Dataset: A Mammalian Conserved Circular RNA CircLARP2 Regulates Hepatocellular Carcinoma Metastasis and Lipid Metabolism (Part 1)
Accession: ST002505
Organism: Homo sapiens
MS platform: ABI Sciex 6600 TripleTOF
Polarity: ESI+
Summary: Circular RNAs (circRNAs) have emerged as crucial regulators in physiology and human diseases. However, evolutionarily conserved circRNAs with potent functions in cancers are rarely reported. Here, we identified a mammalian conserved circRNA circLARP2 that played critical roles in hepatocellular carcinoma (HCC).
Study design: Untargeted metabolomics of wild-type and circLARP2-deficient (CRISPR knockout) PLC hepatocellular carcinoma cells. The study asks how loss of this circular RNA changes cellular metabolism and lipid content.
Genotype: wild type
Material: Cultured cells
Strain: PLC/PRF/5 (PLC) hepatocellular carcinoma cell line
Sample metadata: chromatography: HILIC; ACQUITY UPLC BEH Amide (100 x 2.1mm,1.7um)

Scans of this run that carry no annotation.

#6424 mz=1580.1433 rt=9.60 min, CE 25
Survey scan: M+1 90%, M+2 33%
184.0728 <1.000>
790.5723 <0.225>
86.0968 <0.039>
649.5177 <0.031>

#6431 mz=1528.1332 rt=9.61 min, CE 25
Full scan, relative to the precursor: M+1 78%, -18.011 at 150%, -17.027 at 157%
184.0728 <1.000>
808.5830 <0.058>
86.0967 <0.054>
720.5516 <0.053>
1528.1320 <0.037>
198.0885 <0.035>
185.0763 <0.030>

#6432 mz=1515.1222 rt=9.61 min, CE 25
184.0728 <1.000>
758.5676 <0.138>
86.0968 <0.040>

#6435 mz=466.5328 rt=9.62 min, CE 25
466.5336 <1.000>
184.0730 <0.007>
109.1014 <0.005>
95.0854 <0.005>

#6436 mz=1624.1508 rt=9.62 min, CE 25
184.0728 <1.000>
834.5986 <0.097>
790.5720 <0.089>
86.0967 <0.040>

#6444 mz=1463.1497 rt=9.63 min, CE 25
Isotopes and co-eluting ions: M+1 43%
184.0726 <1.000>
758.5674 <0.095>
705.5886 <0.050>
86.0968 <0.034>

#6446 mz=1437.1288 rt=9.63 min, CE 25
184.0728 <1.000>
732.5522 <0.115>
705.5884 <0.059>

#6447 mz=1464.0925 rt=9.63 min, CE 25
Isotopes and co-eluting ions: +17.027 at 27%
184.0727 <1.000>
732.5522 <0.070>
185.0764 <0.049>
758.5676 <0.045>
759.5710 <0.043>
86.0967 <0.031>

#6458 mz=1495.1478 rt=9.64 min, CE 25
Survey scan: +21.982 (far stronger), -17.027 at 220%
184.0728 <1.000>
790.5723 <0.090>
705.5884 <0.046>
86.0968 <0.035>

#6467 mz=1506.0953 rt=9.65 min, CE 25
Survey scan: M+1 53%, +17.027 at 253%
184.0728 <1.000>
185.0764 <0.084>
758.5674 <0.079>
86.0968 <0.035>
759.5710 <0.033>

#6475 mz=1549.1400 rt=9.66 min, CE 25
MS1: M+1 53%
184.0728 <1.000>
185.0764 <0.061>
758.5675 <0.061>
791.5760 <0.061>
759.5708 <0.058>
790.5725 <0.056>
86.0968 <0.036>

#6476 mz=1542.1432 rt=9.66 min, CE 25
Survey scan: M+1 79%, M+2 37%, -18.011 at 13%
184.0728 <1.000>
784.5831 <0.115>
758.5675 <0.111>
86.0968 <0.038>
1542.1433 <0.034>

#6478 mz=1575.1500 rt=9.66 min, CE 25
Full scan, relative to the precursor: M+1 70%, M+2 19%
184.0727 <1.000>
185.0764 <0.061>
817.5922 <0.050>
758.5680 <0.049>
816.5891 <0.043>
759.5715 <0.042>
86.0968 <0.042>

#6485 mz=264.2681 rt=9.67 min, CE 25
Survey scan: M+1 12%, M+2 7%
264.2679 <1.000>
82.0655 <0.013>

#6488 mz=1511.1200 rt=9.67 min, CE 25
184.0728 <1.000>
185.0764 <0.066>
720.5522 <0.059>
791.5756 <0.058>
86.0967 <0.054>
790.5725 <0.049>
721.5605 <0.044>
1511.1217 <0.034>
727.5692 <0.031>

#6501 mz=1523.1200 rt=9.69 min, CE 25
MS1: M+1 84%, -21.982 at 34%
184.0728 <1.000>
185.0764 <0.086>
791.5762 <0.039>
86.0968 <0.038>
732.5526 <0.038>
790.5726 <0.034>
733.5558 <0.033>

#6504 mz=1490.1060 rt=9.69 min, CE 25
184.0728 <1.000>
758.5674 <0.101>
732.5521 <0.100>
1490.1176 <0.040>
86.0967 <0.032>

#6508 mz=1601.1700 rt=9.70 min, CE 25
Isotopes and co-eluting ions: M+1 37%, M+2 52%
184.0728 <1.000>
185.0764 <0.060>
817.5918 <0.058>
784.5837 <0.055>
816.5884 <0.053>
785.5872 <0.050>
86.0968 <0.042>

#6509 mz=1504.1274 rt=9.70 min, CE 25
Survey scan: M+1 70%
184.0728 <1.000>
758.5677 <0.093>
746.5679 <0.087>
1504.1289 <0.043>
86.0968 <0.037>

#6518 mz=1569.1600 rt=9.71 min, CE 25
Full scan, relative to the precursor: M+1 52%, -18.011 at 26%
184.0728 <1.000>
784.5831 <0.131>
785.5867 <0.130>
185.0764 <0.065>
1569.1627 <0.038>
86.0968 <0.038>

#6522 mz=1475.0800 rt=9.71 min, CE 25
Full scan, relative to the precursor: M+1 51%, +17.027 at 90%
184.0729 <1.000>
785.5878 <0.085>
784.5836 <0.071>
185.0765 <0.066>

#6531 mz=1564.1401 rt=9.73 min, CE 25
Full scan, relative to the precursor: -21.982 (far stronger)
184.0730 <1.000>
806.5661 <0.174>
780.5518 <0.163>
146.9815 <0.107>
623.4998 <0.100>
86.0968 <0.097>
597.4844 <0.092>
185.0766 <0.080>
721.4762 <0.075>
747.4715 <0.060>
1564.1455 <0.046>
198.0886 <0.038>
817.5925 <0.036>

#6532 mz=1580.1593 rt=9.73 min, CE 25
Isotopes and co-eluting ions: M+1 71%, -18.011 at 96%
184.0729 <1.000>
185.0765 <0.068>
86.0968 <0.045>
549.4869 <0.036>

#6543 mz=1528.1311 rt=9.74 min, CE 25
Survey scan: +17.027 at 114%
184.0729 <1.000>
758.5676 <0.079>
770.5679 <0.074>
599.5020 <0.058>
549.4871 <0.054>
86.0968 <0.045>
185.0764 <0.031>
1528.1343 <0.031>

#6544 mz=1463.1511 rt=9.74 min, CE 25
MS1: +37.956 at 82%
184.0729 <1.000>
758.5677 <0.093>
705.5881 <0.051>

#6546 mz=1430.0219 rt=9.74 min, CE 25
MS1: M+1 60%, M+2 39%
599.5018 <1.000>
549.4865 <0.972>
313.2730 <0.271>
184.0730 <0.251>
690.5391 <0.060>
95.0858 <0.039>
239.2365 <0.036>
203.1791 <0.034>
740.5231 <0.033>

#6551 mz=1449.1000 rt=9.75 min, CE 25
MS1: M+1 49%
184.0729 <1.000>
759.5712 <0.079>
758.5679 <0.071>
185.0765 <0.068>
690.5422 <0.052>
691.5455 <0.046>
1449.1056 <0.033>
86.0968 <0.031>

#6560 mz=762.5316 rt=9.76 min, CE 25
184.0729 <1.000>
577.5178 <0.184>
621.4835 <0.108>
186.0775 <0.088>
185.0765 <0.084>
164.0080 <0.057>
719.4611 <0.033>

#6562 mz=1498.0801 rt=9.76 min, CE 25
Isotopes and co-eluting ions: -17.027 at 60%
184.0729 <1.000>
758.5676 <0.169>

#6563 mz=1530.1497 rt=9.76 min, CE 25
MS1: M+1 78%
184.0729 <1.000>
746.5681 <0.113>
784.5835 <0.112>
1530.1439 <0.042>
86.0968 <0.035>

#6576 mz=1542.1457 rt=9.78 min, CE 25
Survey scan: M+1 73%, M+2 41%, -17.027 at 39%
184.0728 <1.000>
758.5677 <0.116>
784.5834 <0.115>
86.0968 <0.036>
1542.1442 <0.035>

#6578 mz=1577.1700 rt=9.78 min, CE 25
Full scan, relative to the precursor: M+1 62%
184.0728 <1.000>
793.5919 <0.073>
792.5883 <0.069>
185.0764 <0.065>
785.5870 <0.038>
784.5832 <0.038>
86.0968 <0.037>

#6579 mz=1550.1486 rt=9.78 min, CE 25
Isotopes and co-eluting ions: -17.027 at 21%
184.0728 <1.000>
792.5882 <0.124>
758.5676 <0.068>
86.0968 <0.039>

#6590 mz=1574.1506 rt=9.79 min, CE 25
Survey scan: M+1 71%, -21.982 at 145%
184.0729 <1.000>
816.5884 <0.070>
758.5679 <0.066>
86.0968 <0.041>
784.5837 <0.033>
790.5732 <0.031>

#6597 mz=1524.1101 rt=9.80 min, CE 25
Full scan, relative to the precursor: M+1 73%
184.0728 <1.000>
792.5881 <0.078>
784.5848 <0.051>
732.5525 <0.040>
86.0968 <0.033>

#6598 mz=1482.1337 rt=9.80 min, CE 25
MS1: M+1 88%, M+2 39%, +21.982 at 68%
184.0728 <1.000>
792.5883 <0.162>
690.5420 <0.078>
625.5178 <0.070>
575.5023 <0.059>
600.5055 <0.035>
86.0968 <0.034>

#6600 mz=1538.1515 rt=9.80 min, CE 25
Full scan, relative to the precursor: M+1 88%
184.0729 <1.000>
792.5886 <0.094>
746.5682 <0.048>
86.0968 <0.040>

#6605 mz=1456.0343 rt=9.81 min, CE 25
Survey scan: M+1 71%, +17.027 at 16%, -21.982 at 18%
575.5022 <1.000>
599.5021 <0.844>
184.0730 <0.570>
313.2730 <0.231>
625.5180 <0.206>
549.4869 <0.158>
690.5418 <0.090>
95.0858 <0.039>
339.2890 <0.039>
766.5717 <0.037>
203.1792 <0.031>
740.5198 <0.031>

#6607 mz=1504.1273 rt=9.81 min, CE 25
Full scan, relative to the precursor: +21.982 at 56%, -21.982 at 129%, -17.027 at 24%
184.0729 <1.000>
784.5836 <0.085>
720.5528 <0.082>
1504.1290 <0.044>
746.5684 <0.036>
86.0968 <0.035>
758.5683 <0.035>

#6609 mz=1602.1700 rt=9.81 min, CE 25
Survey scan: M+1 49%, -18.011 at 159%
184.0729 <1.000>
818.6037 <0.101>
784.5836 <0.053>
86.0968 <0.041>
185.0765 <0.037>

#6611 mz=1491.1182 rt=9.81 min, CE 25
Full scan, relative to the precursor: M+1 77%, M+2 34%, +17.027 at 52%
184.0729 <1.000>
185.0765 <0.067>
759.5715 <0.067>
758.5681 <0.065>
732.5527 <0.064>
733.5562 <0.062>
1491.1174 <0.048>
86.0968 <0.035>

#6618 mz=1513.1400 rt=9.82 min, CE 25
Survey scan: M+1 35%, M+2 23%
184.0729 <1.000>
793.5922 <0.074>
185.0765 <0.069>
792.5886 <0.063>
720.5527 <0.040>
86.0968 <0.037>
721.5565 <0.034>

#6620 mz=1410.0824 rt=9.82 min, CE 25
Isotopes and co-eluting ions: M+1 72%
184.0729 <1.000>
720.5527 <0.125>
690.5422 <0.108>
1410.0878 <0.040>
86.0968 <0.031>

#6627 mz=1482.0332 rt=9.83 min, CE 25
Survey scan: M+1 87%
184.0729 <1.000>
625.5178 <0.241>
575.5024 <0.234>
792.5886 <0.160>
690.5424 <0.078>
339.2890 <0.049>
86.0968 <0.033>

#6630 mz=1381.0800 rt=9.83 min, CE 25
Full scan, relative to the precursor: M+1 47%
184.0729 <1.000>
691.5453 <0.138>
690.5423 <0.136>
185.0765 <0.072>
1381.0807 <0.048>
549.4869 <0.038>
550.4901 <0.036>

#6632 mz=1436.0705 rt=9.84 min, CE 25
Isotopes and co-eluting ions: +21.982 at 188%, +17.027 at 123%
184.0728 <1.000>
720.5526 <0.092>
746.5679 <0.064>
690.5422 <0.056>

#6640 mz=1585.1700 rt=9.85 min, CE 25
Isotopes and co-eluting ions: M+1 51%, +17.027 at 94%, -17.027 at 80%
184.0728 <1.000>
793.5918 <0.107>
792.5884 <0.105>
185.0765 <0.063>
86.0968 <0.037>

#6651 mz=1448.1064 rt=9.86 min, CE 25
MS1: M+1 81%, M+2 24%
184.0729 <1.000>
758.5678 <0.090>
690.5424 <0.074>
732.5528 <0.046>
1448.1029 <0.034>
86.0968 <0.031>

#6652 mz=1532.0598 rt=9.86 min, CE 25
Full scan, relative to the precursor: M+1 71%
625.5173 <1.000>
184.0729 <0.863>
339.2888 <0.231>
185.0765 <0.075>
203.1792 <0.035>
785.5875 <0.034>
747.5712 <0.034>
766.5471 <0.033>
86.0968 <0.032>

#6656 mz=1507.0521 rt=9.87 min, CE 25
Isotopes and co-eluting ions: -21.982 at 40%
184.0729 <1.000>
185.0765 <0.141>
625.5179 <0.127>
626.5213 <0.117>
599.5022 <0.115>
600.5059 <0.094>
339.2887 <0.047>
186.0776 <0.046>
313.2732 <0.044>
86.0968 <0.037>

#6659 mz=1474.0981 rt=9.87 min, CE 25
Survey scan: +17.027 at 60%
184.0729 <1.000>
758.5680 <0.095>
716.5580 <0.062>
784.5839 <0.045>
690.5424 <0.038>
86.0968 <0.032>
1474.1196 <0.031>
